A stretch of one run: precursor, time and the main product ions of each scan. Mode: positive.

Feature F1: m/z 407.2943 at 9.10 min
360.1814 / 999, 361.1705 / 231

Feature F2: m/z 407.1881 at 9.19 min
360.2005 / 999, 361.1685 / 250

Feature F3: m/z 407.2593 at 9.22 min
360.1118 / 999, 361.1922 / 254

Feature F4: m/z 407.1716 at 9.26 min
360.1322 / 999, 361.1574 / 266

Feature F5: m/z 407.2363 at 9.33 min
360.2372 / 999, 361.1805 / 218

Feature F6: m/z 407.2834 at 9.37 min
360.2092 / 999, 361.1909 / 239

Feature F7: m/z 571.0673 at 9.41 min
133.0912 / 114, 177.0300 / 92, 209.0454 / 112, 278.9766 / 85, 315.2068 / 121,
333.1890 / 291, 359.0204 / 116, 377.1364 / 290, 403.0212 / 999, 404.1307 / 163

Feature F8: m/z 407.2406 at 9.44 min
360.0877 / 999, 361.1660 / 273

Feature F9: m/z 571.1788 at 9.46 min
133.0540 / 119, 177.0932 / 130, 208.9648 / 123, 315.0866 / 131, 333.1251 / 268,
359.1684 / 149, 377.0569 / 421, 403.0037 / 999, 404.0415 / 215, 483.2652 / 78

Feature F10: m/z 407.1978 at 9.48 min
360.1336 / 999, 361.1553 / 257, 362.2324 / 45, 407.2024 / 42

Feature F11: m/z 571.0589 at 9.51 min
133.1158 / 127, 177.0483 / 86, 209.0063 / 82, 315.0959 / 93, 333.1426 / 226,
359.1159 / 113, 377.0132 / 321, 378.1342 / 95, 403.0398 / 999, 404.0999 / 181

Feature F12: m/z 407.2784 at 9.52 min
360.1235 / 999, 361.1363 / 264, 362.2144 / 42

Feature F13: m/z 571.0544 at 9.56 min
133.0708 / 104, 177.1022 / 127, 209.0737 / 119, 314.9450 / 88, 333.1173 / 269,
359.1023 / 142, 377.0833 / 360, 378.0412 / 92, 403.0363 / 999, 404.0865 / 225

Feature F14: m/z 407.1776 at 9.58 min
360.1605 / 999, 361.1394 / 279, 407.1722 / 51

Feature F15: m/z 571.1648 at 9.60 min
133.0271 / 125, 177.0185 / 117, 209.0210 / 101, 315.1177 / 107, 333.0845 / 281,
359.0529 / 98, 376.9764 / 337, 378.1444 / 98, 403.0752 / 999, 404.1114 / 157

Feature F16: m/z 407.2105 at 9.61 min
360.1932 / 999, 361.1808 / 232

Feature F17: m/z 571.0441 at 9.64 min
133.1296 / 124, 177.0795 / 113, 279.1078 / 78, 315.0516 / 95, 333.0840 / 281,
359.0046 / 112, 377.0227 / 402, 378.1805 / 83, 403.0734 / 999, 404.0338 / 189

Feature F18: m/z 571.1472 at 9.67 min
132.9538 / 107, 177.0490 / 133, 209.0679 / 108, 315.0230 / 110, 333.1304 / 286,
359.0823 / 103, 377.0003 / 376, 378.1501 / 91, 403.0012 / 999, 404.1844 / 176

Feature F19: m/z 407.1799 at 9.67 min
360.1920 / 999, 361.1899 / 254

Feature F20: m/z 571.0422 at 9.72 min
133.1361 / 138, 177.0030 / 124, 209.0087 / 98, 315.1183 / 100, 333.1010 / 309,
359.0454 / 136, 377.0182 / 436, 378.2238 / 99, 403.0958 / 999, 403.9432 / 224

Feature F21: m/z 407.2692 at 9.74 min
360.1999 / 999, 361.1562 / 240

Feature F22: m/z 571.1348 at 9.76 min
133.0588 / 133, 177.1059 / 114, 209.0455 / 93, 278.9704 / 84, 315.1267 / 104,
333.1857 / 330, 359.1316 / 117, 377.1049 / 404, 402.9595 / 999, 404.0691 / 191

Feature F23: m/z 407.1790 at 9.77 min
360.1615 / 999, 361.2074 / 251

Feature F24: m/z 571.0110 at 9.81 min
133.0587 / 149, 177.0518 / 115, 209.0490 / 100, 315.0731 / 122, 333.1066 / 315,
359.0105 / 115, 377.0103 / 432, 378.0747 / 105, 403.0567 / 999, 404.0851 / 177

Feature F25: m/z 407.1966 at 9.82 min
360.0774 / 999, 361.1945 / 256

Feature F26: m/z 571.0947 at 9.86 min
133.1303 / 128, 177.0873 / 115, 209.0479 / 101, 315.0168 / 101, 333.0528 / 302,
359.0958 / 118, 377.0543 / 459, 378.1231 / 98, 403.0568 / 999, 404.0901 / 188

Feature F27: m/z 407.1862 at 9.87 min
360.1645 / 999, 361.1503 / 260

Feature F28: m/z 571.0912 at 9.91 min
133.0051 / 140, 177.0929 / 135, 209.0419 / 91, 315.0015 / 122, 333.0873 / 348,
359.0874 / 132, 377.0851 / 391, 378.0862 / 90, 402.9684 / 999, 404.0457 / 185

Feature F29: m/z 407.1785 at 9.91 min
360.1571 / 999, 361.1156 / 253

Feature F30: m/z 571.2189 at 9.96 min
133.0671 / 144, 177.0261 / 133, 208.9465 / 99, 315.0628 / 124, 333.1965 / 330,
359.1056 / 117, 377.1159 / 486, 402.9900 / 999, 404.0898 / 180, 483.1425 / 93

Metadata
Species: Natronocalculus amylovorans
Acquired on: LTQ XL
This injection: material: archaeal biomass lipid extract; setting: hypersaline lake isolate
Title: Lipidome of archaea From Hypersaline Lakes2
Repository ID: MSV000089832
